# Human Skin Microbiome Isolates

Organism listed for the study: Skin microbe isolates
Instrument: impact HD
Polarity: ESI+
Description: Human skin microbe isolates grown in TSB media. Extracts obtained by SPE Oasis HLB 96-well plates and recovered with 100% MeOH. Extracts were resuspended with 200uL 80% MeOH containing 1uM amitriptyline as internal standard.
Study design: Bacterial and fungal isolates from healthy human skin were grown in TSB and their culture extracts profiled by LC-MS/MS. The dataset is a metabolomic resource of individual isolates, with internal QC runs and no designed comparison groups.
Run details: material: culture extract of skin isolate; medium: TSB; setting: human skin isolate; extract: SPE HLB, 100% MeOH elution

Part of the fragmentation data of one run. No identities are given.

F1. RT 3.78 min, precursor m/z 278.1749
91.0191(48%)
105.0369(53%)
115.0227(15%)
117.0387(61%)
129.0406(22%)
155.0594(41%)
178.0540(31%)
179.0615(35%)
191.0632(100%)
192.0689(26%)
193.0784(17%)
203.0646(31%)
204.0718(33%)
205.0798(55%)
218.0893(66%)
233.1140(69%)
251.0651(17%)
278.1755(30%)

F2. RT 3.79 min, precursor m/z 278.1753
91.0189(47%)
105.0369(56%)
115.0226(15%)
117.0385(63%)
129.0401(23%)
155.0592(37%)
178.0541(30%)
179.0617(38%)
191.0632(100%)
192.0689(25%)
193.0782(16%)
203.0648(35%)
204.0717(35%)
205.0797(55%)
218.0891(67%)
233.1140(66%)
251.0648(43%)
278.1757(29%)

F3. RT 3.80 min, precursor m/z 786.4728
70.0264(21%)
86.0605(46%)
183.1263(58%)
211.1236(62%)
231.1518(100%)
280.1518(28%)
324.2166(29%)
393.2426(41%)
421.2370(31%)
441.3011(65%)
442.3040(16%)
478.2613(43%)
552.3201(25%)
566.3189(26%)
566.8199(20%)
614.8434(26%)
615.3472(21%)
671.3870(17%)

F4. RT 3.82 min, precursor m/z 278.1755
91.0189(47%)
105.0369(53%)
115.0228(14%)
117.0388(65%)
129.0404(23%)
155.0592(38%)
178.0540(33%)
179.0613(35%)
191.0632(100%)
192.0687(26%)
193.0782(16%)
203.0643(33%)
204.0720(33%)
205.0799(53%)
218.0890(65%)
233.1140(69%)
251.0637(25%)
278.1748(31%)

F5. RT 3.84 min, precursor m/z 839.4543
169.1090(23%)
227.0838(25%)
263.1263(14%)
310.1275(19%)
340.1756(13%)
381.2048(37%)
409.2011(91%)
410.2040(21%)
455.2595(13%)
480.2777(26%)
489.2336(32%)
508.2731(100%)
509.2761(30%)
583.3226(56%)
584.3258(19%)
607.3449(41%)
608.3471(16%)
809.4217(13%)

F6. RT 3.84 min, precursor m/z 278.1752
91.0189(42%)
105.0365(57%)
117.0387(61%)
129.0405(23%)
155.0594(35%)
178.0535(27%)
179.0616(33%)
191.0628(100%)
192.0692(26%)
203.0637(33%)
204.0716(38%)
205.0559(32%)
205.0796(52%)
218.0889(64%)
233.0520(34%)
233.1144(66%)
251.0642(93%)
278.1742(29%)

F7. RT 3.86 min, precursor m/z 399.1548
70.0254(8%)
84.0447(7%)
86.0620(4%)
110.0398(4%)
129.0720(5%)
185.0471(6%)
195.0402(28%)
196.0439(4%)
209.0584(66%)
210.0642(8%)
213.0522(60%)
214.0579(4%)
280.1287(6%)
295.1015(100%)
296.1064(19%)
299.0951(40%)
300.0992(8%)
399.1552(100%)

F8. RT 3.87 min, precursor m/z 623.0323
189.0647(19%)
229.1359(14%)
269.9213(5%)
283.1505(6%)
289.9292(6%)
331.9433(13%)
351.9505(9%)
393.9630(25%)
413.9705(14%)
415.9661(14%)
455.9820(20%)
457.9779(7%)
475.9881(23%)
477.9848(38%)
540.0036(100%)
541.0081(10%)
558.0150(31%)
623.0319(85%)

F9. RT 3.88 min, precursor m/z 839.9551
86.0601(29%)
169.1089(22%)
189.0645(42%)
227.0833(33%)
229.1358(23%)
263.1232(33%)
360.1820(27%)
381.2039(38%)
409.2012(91%)
410.2047(20%)
455.2595(22%)
480.2773(24%)
489.2329(25%)
508.2734(100%)
509.2743(33%)
583.3219(36%)
584.3178(23%)
607.3437(41%)

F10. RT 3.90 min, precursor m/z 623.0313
189.0642(12%)
269.9211(4%)
289.9283(6%)
331.9425(13%)
351.9497(9%)
373.9545(5%)
393.9617(22%)
395.9570(5%)
413.9695(15%)
415.9651(13%)
455.9815(18%)
457.9780(7%)
475.9882(22%)
477.9839(36%)
540.0032(100%)
541.0057(9%)
558.0143(32%)
623.0309(92%)

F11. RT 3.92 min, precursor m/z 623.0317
189.0644(9%)
289.9290(8%)
290.9138(5%)
291.9249(5%)
331.9424(14%)
351.9496(9%)
353.9455(5%)
393.9622(25%)
413.9702(15%)
415.9650(14%)
455.9821(20%)
457.9785(6%)
475.9893(22%)
477.9847(38%)
540.0038(100%)
541.0060(11%)
558.0138(33%)
623.0314(91%)

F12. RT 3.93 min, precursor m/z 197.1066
70.0259(41%)
72.0413(10%)
80.0105(8%)
91.0201(12%)
98.0253(37%)
98.9412(9%)
111.9953(9%)
115.0227(11%)
124.0819(50%)
137.0420(10%)
141.1120(11%)
153.0387(25%)
154.0470(100%)
169.1092(24%)
180.0791(10%)
183.0686(9%)
184.0752(10%)
197.1074(28%)

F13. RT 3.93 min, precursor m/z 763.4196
70.0266(6%)
86.0244(8%)
86.0601(17%)
115.0542(5%)
120.0500(17%)
155.0556(7%)
171.0533(9%)
183.1266(6%)
188.0815(5%)
189.0645(100%)
190.0670(9%)
199.0849(6%)
211.1232(6%)
227.0836(7%)
229.1349(14%)
263.1229(7%)
360.1782(9%)
737.4176(6%)

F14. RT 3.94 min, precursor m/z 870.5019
70.0255(13%)
86.0600(14%)
120.0499(27%)
127.0558(12%)
129.0732(11%)
155.0557(14%)
169.1090(12%)
189.0657(23%)
197.1074(10%)
211.1225(11%)
227.0820(11%)
229.1369(22%)
263.1222(20%)
299.1481(16%)
360.1841(12%)
473.2719(100%)
474.2732(30%)
868.9968(23%)

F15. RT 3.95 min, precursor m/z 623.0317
171.0514(5%)
189.0645(25%)
269.9225(5%)
289.9301(8%)
329.9461(6%)
331.9419(13%)
351.9487(9%)
393.9623(25%)
413.9695(15%)
415.9648(13%)
455.9821(22%)
457.9774(7%)
475.9886(26%)
477.9847(40%)
540.0037(100%)
541.0044(10%)
558.0151(34%)
623.0315(90%)

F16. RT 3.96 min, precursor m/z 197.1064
70.0259(42%)
72.0418(17%)
98.0262(46%)
98.9403(7%)
115.0243(9%)
124.0820(46%)
137.0416(9%)
141.1098(11%)
149.0770(7%)
152.0813(11%)
153.0392(12%)
154.0472(100%)
169.1091(29%)
180.0789(8%)
183.0690(10%)
184.0760(8%)
195.0915(8%)
197.1051(38%)

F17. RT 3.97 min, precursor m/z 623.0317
189.0650(13%)
287.9331(5%)
289.9293(6%)
331.9429(13%)
351.9510(10%)
353.9452(5%)
373.9547(5%)
393.9620(22%)
413.9697(13%)
415.9655(15%)
455.9813(19%)
457.9785(6%)
475.9897(22%)
477.9848(39%)
540.0036(100%)
541.0073(9%)
558.0144(30%)
623.0317(88%)

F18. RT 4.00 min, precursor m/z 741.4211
183.1252(3%)
227.0991(13%)
231.1514(4%)
255.0962(51%)
256.0998(9%)
283.0930(100%)
284.0965(19%)
380.1515(84%)
381.1547(23%)
382.1572(3%)
465.2440(8%)
493.2403(19%)
494.2437(8%)
606.3272(3%)

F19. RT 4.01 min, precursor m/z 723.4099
70.0259(9%)
86.0245(8%)
86.0608(15%)
120.0499(15%)
129.0730(10%)
155.0556(8%)
171.0523(11%)
183.1256(8%)
189.0640(38%)
227.0966(18%)
229.1354(16%)
255.0962(65%)
283.0930(100%)
284.0963(23%)
380.1516(80%)
381.1559(20%)
465.2404(8%)
493.2396(14%)

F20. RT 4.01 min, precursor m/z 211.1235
70.0260(17%)
86.0616(5%)
98.0265(18%)
114.0591(10%)
115.0216(9%)
138.1002(18%)
140.0212(9%)
154.0479(28%)
167.0348(13%)
168.0418(7%)
169.0515(100%)
170.0536(11%)
183.1248(9%)
185.0482(9%)
192.0471(9%)
193.0535(87%)
194.0549(6%)
211.1236(16%)

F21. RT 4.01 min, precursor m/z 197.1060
70.0259(37%)
72.0419(17%)
80.0120(9%)
98.0261(48%)
98.9404(21%)
100.0418(10%)
109.0619(7%)
115.0218(6%)
124.0818(55%)
126.0031(7%)
134.9672(7%)
141.1122(10%)
153.0403(11%)
154.0469(100%)
155.0444(8%)
169.1103(25%)
180.0783(8%)
197.1032(53%)

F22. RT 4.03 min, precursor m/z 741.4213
86.0603(4%)
183.1261(4%)
211.1234(3%)
227.0998(12%)
231.1527(4%)
255.0965(51%)
256.1001(9%)
283.0933(100%)
284.0967(17%)
380.1517(82%)
381.1549(20%)
382.1591(3%)
465.2441(8%)
493.2406(19%)
494.2447(7%)
606.3301(3%)

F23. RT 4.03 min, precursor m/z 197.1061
70.0262(32%)
71.0252(6%)
72.0424(21%)
98.0260(40%)
98.9409(8%)
99.0323(5%)
100.0401(7%)
106.9744(6%)
124.0827(33%)
126.0015(14%)
126.0453(5%)
141.1101(14%)
153.0393(16%)
154.0468(100%)
155.0497(10%)
169.1092(18%)
180.0747(6%)
197.1037(38%)

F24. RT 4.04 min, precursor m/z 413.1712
86.0248(9%)
110.0400(13%)
120.0506(9%)
129.0724(16%)
167.0344(11%)
185.0465(20%)
195.0406(14%)
209.0578(23%)
213.0517(68%)
223.0748(71%)
224.0787(18%)
266.1125(20%)
299.0963(21%)
309.1177(100%)
310.1201(19%)
313.1145(23%)
314.1159(8%)
413.1697(72%)

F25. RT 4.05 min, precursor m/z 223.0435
73.0084(4%)
91.0215(4%)
130.9733(6%)
132.9854(4%)
148.9869(6%)
150.9988(7%)
169.0105(8%)
190.9783(65%)
191.9784(10%)
192.9756(7%)
207.0110(66%)
208.0118(13%)
208.9914(100%)
209.9905(17%)
210.9880(13%)
214.9658(6%)

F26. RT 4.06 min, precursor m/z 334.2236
95.0516(11%)
120.0508(12%)
148.9861(8%)
166.9965(7%)
174.1042(7%)
188.1173(9%)
239.1326(9%)
251.0872(9%)
259.0717(26%)
260.0721(7%)
274.0776(9%)
287.0674(33%)
291.2311(24%)
304.0957(7%)
305.0769(14%)
319.2276(19%)
332.2074(31%)
334.2218(100%)

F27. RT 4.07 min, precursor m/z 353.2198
70.0268(6%)
110.0398(6%)
133.0696(5%)
148.9860(9%)
157.0770(9%)
175.0911(6%)
188.0620(10%)
193.0744(32%)
194.0793(10%)
197.1059(8%)
203.0850(17%)
235.1526(10%)
259.1543(40%)
260.1536(7%)
310.2605(8%)
335.2060(7%)
351.2067(31%)
353.2187(100%)

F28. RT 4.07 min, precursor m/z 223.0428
73.0104(3%)
112.9574(3%)
118.9650(4%)
130.9727(7%)
148.9841(6%)
150.9997(9%)
169.0107(7%)
178.9387(4%)
190.9782(48%)
191.9789(6%)
192.9776(6%)
196.9527(5%)
207.0106(47%)
208.0108(5%)
208.9912(100%)
209.9915(10%)
210.9890(7%)
214.9678(4%)

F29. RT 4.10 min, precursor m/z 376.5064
120.0514(6%)
129.0728(8%)
130.9709(6%)
167.0357(28%)
181.0530(11%)
185.0482(77%)
186.0525(9%)
194.0491(8%)
195.0330(6%)
199.0654(19%)
200.0670(6%)
213.0459(42%)
223.0555(7%)
224.0614(10%)
227.0628(14%)
312.1008(11%)
330.1115(100%)
331.1155(40%)

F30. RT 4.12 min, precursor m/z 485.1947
195.0408(28%)
209.0576(31%)
210.0629(4%)
213.0528(29%)
214.0558(4%)
280.1292(6%)
281.0849(20%)
282.0887(3%)
295.1012(83%)
296.1047(14%)
299.0962(60%)
300.1004(9%)
381.1432(47%)
382.1470(11%)
385.1383(22%)
386.1423(4%)
483.2504(3%)
485.1945(100%)

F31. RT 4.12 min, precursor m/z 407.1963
70.0259(2%)
84.0426(2%)
86.0610(2%)
110.0382(5%)
120.0488(4%)
123.0514(3%)
136.0469(2%)
188.0457(2%)
197.1077(3%)
211.1236(5%)
244.0276(2%)
263.0642(9%)
309.0728(3%)
351.1302(14%)
352.1342(3%)
405.2101(4%)
405.2433(4%)
407.1959(100%)

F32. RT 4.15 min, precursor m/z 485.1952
120.0503(4%)
129.0727(4%)
195.0409(31%)
209.0579(32%)
210.0601(5%)
213.0527(29%)
214.0574(4%)
281.0848(18%)
282.0890(4%)
295.1009(80%)
296.1043(16%)
299.0965(53%)
300.0999(8%)
381.1422(48%)
382.1479(10%)
385.1386(19%)
386.1458(4%)
485.1941(100%)

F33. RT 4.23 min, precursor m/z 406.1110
167.0478(7%)
205.0551(5%)
206.0625(6%)
209.0496(4%)
233.0530(7%)
332.1053(5%)
333.1140(6%)
334.1223(100%)
335.1256(32%)
336.1282(3%)
345.1143(10%)
346.1180(4%)
360.1020(7%)
361.1107(17%)
362.1184(29%)
363.1221(8%)
388.1000(9%)
406.1107(57%)

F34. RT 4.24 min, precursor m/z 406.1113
167.0476(9%)
205.0542(8%)
206.0631(6%)
209.0502(4%)
233.0520(9%)
332.1056(6%)
333.1141(8%)
334.1227(100%)
335.1259(33%)
345.1136(10%)
346.1190(4%)
360.1039(9%)
361.1096(17%)
362.1184(25%)
363.1229(9%)
378.1147(4%)
388.0991(6%)
406.1108(56%)

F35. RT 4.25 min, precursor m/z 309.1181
81.0334(13%)
91.0206(7%)
95.0518(7%)
97.0322(8%)
105.0359(13%)
107.0530(9%)
109.0689(13%)
110.0381(8%)
115.0060(18%)
123.0852(7%)
135.0866(8%)
145.0742(7%)
148.9831(10%)
149.0689(12%)
191.0857(9%)
193.1408(7%)
277.2000(7%)
309.1185(100%)

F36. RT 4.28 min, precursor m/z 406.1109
167.0473(8%)
185.0486(4%)
205.0555(6%)
206.0623(6%)
233.0525(10%)
266.1131(13%)
332.1074(6%)
333.1137(8%)
334.1221(100%)
335.1262(28%)
336.1277(4%)
345.1157(10%)
360.1023(7%)
361.1104(20%)
362.1186(28%)
363.1201(9%)
388.0978(13%)
406.1111(61%)

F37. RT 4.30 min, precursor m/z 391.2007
84.0442(2%)
110.0386(2%)
116.0379(2%)
120.0520(1%)
123.0526(1%)
129.0741(2%)
130.9748(2%)
148.9866(1%)
149.1013(1%)
157.0732(1%)
179.0480(1%)
197.1056(2%)
233.1430(1%)
239.9948(5%)
258.0039(3%)
373.1747(2%)
389.2110(12%)
391.2014(100%)

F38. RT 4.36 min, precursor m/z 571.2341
195.0412(16%)
209.0573(15%)
213.0523(11%)
281.0848(31%)
282.0892(5%)
295.1008(44%)
296.1036(8%)
299.0956(26%)
300.0987(4%)
367.1271(7%)
381.1430(40%)
382.1457(9%)
385.1393(25%)
386.1414(6%)
467.1832(27%)
468.1863(6%)
471.1760(10%)
571.2345(100%)

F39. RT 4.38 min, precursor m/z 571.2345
195.0408(23%)
209.0577(22%)
213.0530(17%)
281.0845(35%)
282.0902(4%)
295.1010(51%)
296.1060(8%)
299.0959(30%)
300.0992(6%)
367.1268(7%)
381.1433(49%)
382.1461(9%)
385.1388(32%)
386.1410(7%)
467.1829(28%)
468.1888(7%)
471.1768(11%)
571.2339(100%)

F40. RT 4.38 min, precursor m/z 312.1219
140.0228(5%)
167.0355(60%)
168.0386(13%)
181.0491(7%)
185.0479(100%)
186.0502(11%)
194.0475(6%)
195.0320(12%)
213.0452(25%)
214.0495(4%)
248.1004(15%)
249.1041(5%)
266.1125(55%)
267.1159(7%)
280.0202(7%)
295.0454(23%)
296.0511(4%)
298.0335(10%)

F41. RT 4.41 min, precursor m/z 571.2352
195.0409(25%)
209.0585(22%)
213.0533(24%)
281.0853(40%)
282.0880(6%)
295.1016(63%)
296.1052(10%)
299.0969(41%)
300.0992(7%)
367.1280(11%)
381.1433(45%)
382.1452(15%)
385.1384(33%)
386.1440(9%)
467.1836(30%)
468.1893(9%)
471.1797(12%)
571.2350(100%)

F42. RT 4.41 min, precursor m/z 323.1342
84.0446(6%)
91.0198(7%)
95.0501(8%)
98.9476(7%)
103.0219(5%)
105.0363(5%)
111.9947(5%)
120.0488(5%)
130.9725(22%)
149.1036(4%)
156.0489(5%)
166.9981(7%)
169.0734(6%)
183.1230(5%)
251.1081(54%)
252.1145(7%)
261.0482(7%)
323.1332(100%)

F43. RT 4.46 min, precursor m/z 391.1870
154.9907(7%)
195.0624(5%)
211.0583(32%)
212.0621(5%)
227.0556(9%)
303.0918(5%)
318.1166(17%)
319.1176(5%)
335.1207(21%)
336.1227(7%)
359.1581(50%)
360.1624(17%)
361.1586(4%)
374.1820(90%)
375.1859(27%)
376.1855(8%)
389.2119(6%)
391.1869(100%)

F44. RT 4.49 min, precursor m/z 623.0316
289.9286(8%)
290.9142(5%)
291.9249(5%)
331.9425(15%)
351.9497(10%)
353.9449(5%)
373.9556(5%)
393.9629(26%)
413.9698(16%)
415.9649(14%)
455.9816(21%)
457.9781(6%)
475.9890(21%)
477.9847(40%)
540.0038(100%)
541.0058(10%)
558.0140(34%)
623.0313(90%)

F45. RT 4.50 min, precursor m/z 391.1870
154.9889(7%)
165.0673(4%)
181.0460(5%)
195.0259(4%)
211.0589(28%)
212.0608(5%)
227.0542(8%)
318.1140(13%)
335.1197(17%)
336.1238(6%)
359.1578(47%)
360.1614(12%)
361.1656(4%)
374.1818(100%)
375.1821(25%)
376.1834(9%)
389.2133(7%)
391.1876(89%)

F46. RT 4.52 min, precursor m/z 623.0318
269.9214(5%)
289.9301(8%)
290.9130(5%)
291.9244(5%)
331.9428(14%)
351.9504(11%)
353.9460(5%)
393.9629(24%)
413.9703(17%)
415.9659(15%)
455.9829(22%)
457.9781(7%)
475.9893(24%)
477.9844(42%)
540.0035(100%)
541.0058(10%)
558.0147(34%)
623.0318(93%)

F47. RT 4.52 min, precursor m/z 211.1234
70.0255(51%)
72.0050(13%)
86.0613(13%)
92.9852(19%)
98.0261(70%)
114.0603(43%)
124.9627(6%)
127.0555(10%)
130.9726(7%)
138.0996(74%)
153.0388(26%)
154.0468(100%)
155.0516(9%)
155.1266(24%)
166.0961(9%)
183.1265(40%)
194.0924(6%)
211.1230(96%)

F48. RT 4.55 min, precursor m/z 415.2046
91.0193(4%)
107.0528(10%)
119.0547(100%)
120.0578(15%)
135.0514(13%)

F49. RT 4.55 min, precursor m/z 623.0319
269.9219(5%)
287.9325(4%)
289.9286(7%)
291.9263(5%)
329.9474(4%)
331.9420(12%)
351.9489(8%)
393.9630(24%)
413.9696(15%)
415.9657(13%)
455.9814(18%)
457.9781(7%)
475.9887(22%)
477.9846(39%)
540.0032(100%)
541.0049(10%)
558.0146(32%)
623.0315(94%)

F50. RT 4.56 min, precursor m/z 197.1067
70.0262(30%)
72.0419(11%)
92.9843(6%)
95.0148(20%)
98.0261(38%)
98.9398(7%)
100.0417(8%)
111.9960(9%)
116.9553(8%)
120.9981(25%)
124.0812(34%)
137.0428(8%)
141.1114(15%)
153.0400(10%)
154.0468(100%)
169.1086(21%)
180.0782(11%)
197.1063(24%)

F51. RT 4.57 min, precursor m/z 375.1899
154.9901(4%)
179.0295(8%)
195.0619(5%)
211.0583(18%)
212.0618(3%)
287.0965(3%)
302.1203(7%)
319.1240(11%)
343.1624(56%)
344.1655(16%)
345.1628(3%)
358.1862(90%)
359.1895(25%)
360.1859(6%)
375.1894(100%)

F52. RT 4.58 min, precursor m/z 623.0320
269.9229(5%)
287.9334(5%)
289.9300(8%)
329.9471(5%)
331.9420(12%)
351.9498(9%)
353.9447(4%)
393.9625(23%)
413.9696(14%)
415.9661(14%)
455.9814(20%)
457.9771(7%)
475.9893(23%)
477.9849(38%)
540.0033(100%)
541.0068(10%)
558.0153(34%)
623.0314(92%)

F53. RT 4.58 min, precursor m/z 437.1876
303.1072(3%)
358.1850(3%)
375.1893(5%)
376.1939(2%)
397.1724(56%)
398.1761(9%)
399.1754(2%)
415.1830(13%)
416.1877(3%)
421.1802(3%)
437.1869(100%)

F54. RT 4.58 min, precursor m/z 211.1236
70.0257(61%)
86.0615(31%)
98.0254(81%)
111.9945(8%)
114.0582(33%)
134.9962(9%)
137.0419(8%)
138.0997(56%)
140.1141(8%)
153.0399(18%)
154.0475(100%)
155.0515(8%)
155.1274(20%)
183.1248(33%)
184.1263(8%)
193.0516(8%)
194.0951(7%)
211.1234(90%)

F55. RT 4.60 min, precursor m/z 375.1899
154.9899(5%)
179.0291(11%)
195.0620(5%)
211.0583(19%)
212.0622(4%)
287.0962(4%)
302.1202(8%)
319.1241(11%)
343.1620(74%)
344.1656(21%)
345.1631(5%)
358.1861(100%)
359.1895(30%)
360.1866(6%)
375.1894(89%)

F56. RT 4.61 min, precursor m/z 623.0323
269.9214(5%)
289.9289(6%)
290.9125(5%)
331.9422(11%)
333.9404(4%)
351.9501(9%)
353.9442(5%)
393.9627(22%)
413.9694(13%)
415.9661(14%)
455.9818(19%)
457.9772(5%)
475.9890(22%)
477.9850(36%)
540.0037(100%)
541.0067(10%)
558.0148(30%)
623.0312(84%)

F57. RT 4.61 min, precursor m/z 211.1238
70.0259(61%)
86.0606(22%)
98.0256(100%)
111.9950(10%)
114.0606(23%)
122.0535(10%)
127.0588(10%)
138.0991(67%)
148.9859(10%)
153.0407(13%)
154.0471(91%)
155.1278(14%)
166.0997(9%)
167.0341(10%)
168.0307(10%)
183.1249(46%)
194.0945(14%)
211.1231(98%)

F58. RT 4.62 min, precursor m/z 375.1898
154.9899(5%)
179.0291(10%)
195.0615(6%)
211.0583(19%)
212.0625(3%)
287.0962(4%)
302.1205(8%)
319.1243(11%)
343.1621(71%)
344.1657(20%)
345.1633(4%)
358.1861(100%)
359.1898(29%)
360.1862(7%)
375.1895(91%)

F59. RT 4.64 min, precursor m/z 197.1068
70.0255(68%)
72.0417(20%)
95.0129(9%)
98.0262(71%)
100.0414(9%)
120.9974(10%)
124.0813(70%)
126.0133(7%)
126.0475(6%)
127.0556(9%)
141.1106(16%)
149.0798(6%)
152.0799(10%)
153.0396(14%)
154.0474(100%)
155.0532(6%)
169.1089(15%)
197.1062(51%)

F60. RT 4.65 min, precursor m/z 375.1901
130.9727(4%)
138.9926(4%)
148.9848(4%)
154.9895(6%)
179.0292(13%)
195.0619(6%)
211.0585(19%)
287.0976(5%)
302.1208(7%)
315.1281(4%)
319.1245(12%)
343.1625(76%)
344.1647(22%)
345.1626(5%)
358.1865(100%)
359.1902(32%)
360.1852(6%)
375.1897(84%)
